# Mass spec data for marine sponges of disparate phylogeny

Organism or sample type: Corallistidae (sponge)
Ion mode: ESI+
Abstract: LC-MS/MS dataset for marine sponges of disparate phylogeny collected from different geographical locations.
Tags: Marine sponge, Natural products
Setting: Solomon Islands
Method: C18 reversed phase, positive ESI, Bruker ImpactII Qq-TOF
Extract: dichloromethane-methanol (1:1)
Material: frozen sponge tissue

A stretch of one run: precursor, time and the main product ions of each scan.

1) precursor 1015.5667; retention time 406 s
189.128 9
248.123 14
264.159 13
365.207 22
404.218 12
421.244 18
422.232 9
560.310 10
573.288 9
1015.568 100

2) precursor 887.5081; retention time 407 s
120.065 10
189.127 14
214.118 10
264.159 15
298.177 9
365.208 11
404.220 11
421.245 15
445.230 12
887.508 100

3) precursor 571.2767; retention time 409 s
86.097 49
121.028 100
157.133 23
217.154 91
256.097 90
257.100 14
284.091 34
288.192 75
289.195 12
355.129 39

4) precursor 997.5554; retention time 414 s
189.127 8
264.159 15
268.165 8
308.160 11
325.187 9
365.207 13
404.218 13
421.245 17
689.388 11
997.557 100

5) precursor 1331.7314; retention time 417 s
249.144 30
275.139 23
312.192 35
418.234 20
441.271 42
529.302 23
542.319 26
648.361 35
666.373 100
667.375 73

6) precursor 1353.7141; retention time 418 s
441.271 4
666.372 11
667.375 7
688.353 100
689.356 35
690.359 8

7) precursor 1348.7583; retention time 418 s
249.144 19
312.192 15
418.233 17
441.272 32
529.303 12
542.319 11
648.361 23
666.372 84
667.375 33
688.354 100

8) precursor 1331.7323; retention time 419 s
249.145 21
275.139 16
312.192 25
418.234 13
441.271 29
529.303 16
542.319 18
648.361 23
666.373 100
667.375 49

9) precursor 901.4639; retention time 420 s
121.065 18
229.118 18
251.143 17
254.150 13
300.156 13
428.255 13
430.270 14
673.356 14
899.452 100
901.466 83

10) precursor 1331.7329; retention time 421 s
249.145 19
275.139 15
312.192 22
418.234 12
441.272 24
529.303 12
542.319 14
648.362 17
666.372 100
667.375 35

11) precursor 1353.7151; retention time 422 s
666.371 4
688.354 100
689.356 35
690.361 9
899.452 11
900.456 6
901.466 6

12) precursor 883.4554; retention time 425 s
147.080 11
199.112 22
201.124 12
229.118 20
238.155 23
244.093 16
261.119 32
281.154 52
541.266 14
883.456 100

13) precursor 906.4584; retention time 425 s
300.155 7
673.353 6
674.357 13
685.356 6
899.452 13
900.455 8
902.467 100
903.471 42
904.475 10
906.460 32

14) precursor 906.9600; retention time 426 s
300.156 15
428.255 10
671.342 18
685.356 34
899.453 47
900.455 22
902.468 31
903.471 50
904.474 14
906.962 100

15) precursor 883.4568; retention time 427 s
199.111 24
201.124 14
229.118 24
238.155 25
244.093 18
251.143 20
261.120 36
281.154 59
428.255 15
883.457 100

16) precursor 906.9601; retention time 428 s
229.118 9
300.155 14
428.254 9
671.340 15
685.356 43
899.451 43
900.455 21
902.466 16
903.471 22
906.961 100

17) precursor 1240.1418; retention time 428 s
899.452 79
900.455 40
901.462 17
906.460 11
906.962 8
913.468 100
914.471 51
915.480 50
916.484 21
917.488 6

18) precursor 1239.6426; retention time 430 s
897.471 9
899.453 47
900.456 27
901.460 12
906.462 6
906.963 9
913.468 100
914.471 44
915.479 34
916.487 15

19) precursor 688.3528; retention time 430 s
130.087 7
136.076 6
352.183 6
435.257 6
458.226 7
481.266 6
541.299 5
582.309 6
587.305 10
688.354 100

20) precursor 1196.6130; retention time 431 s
899.452 70
900.456 38
901.462 15
906.461 34
906.963 35
907.464 21
913.468 100
914.472 51
915.478 30
1196.619 13

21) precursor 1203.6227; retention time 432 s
685.360 3
899.453 4
900.455 3
913.468 100
913.971 5
914.471 55
914.966 3
915.479 34
916.482 13
917.487 4

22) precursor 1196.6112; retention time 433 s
897.473 18
899.453 56
900.456 30
901.464 13
906.461 27
906.963 27
907.461 18
913.468 100
914.472 48
915.479 24

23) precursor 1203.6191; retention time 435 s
580.314 5
899.451 5
913.468 100
913.970 10
914.470 53
914.966 5
915.477 24
916.485 7
1203.629 4

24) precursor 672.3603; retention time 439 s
334.174 7
419.263 11
458.225 7
465.270 8
490.302 5
525.304 11
566.319 8
571.311 15
596.342 6
672.359 100

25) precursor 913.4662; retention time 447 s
300.155 5
314.172 5
428.256 6
669.362 10
670.367 4
671.343 8
685.355 13
686.360 4
911.488 27
913.469 100

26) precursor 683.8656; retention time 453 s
130.086 63
134.060 19
136.075 19
162.055 31
658.849 33
659.347 44
659.849 25
667.855 100
668.355 82
668.857 44

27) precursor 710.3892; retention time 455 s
162.055 23
189.128 12
673.854 35
674.355 30
674.859 23
675.362 13
682.859 100
683.361 73
683.863 45
684.366 18

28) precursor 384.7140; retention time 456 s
152.082 13
224.150 8
359.696 18
360.193 10
360.692 8
368.702 100
369.204 42
369.702 44
370.202 19
384.714 18

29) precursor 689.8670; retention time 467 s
130.086 45
137.060 40
162.055 52
259.108 40
665.856 50
666.351 100
666.852 57
674.861 54
675.358 75
675.859 48

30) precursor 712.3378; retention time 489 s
84.081 16
137.060 13
162.055 13
378.715 7
618.795 16
619.297 12
674.862 11
675.362 10
679.336 8
712.338 100
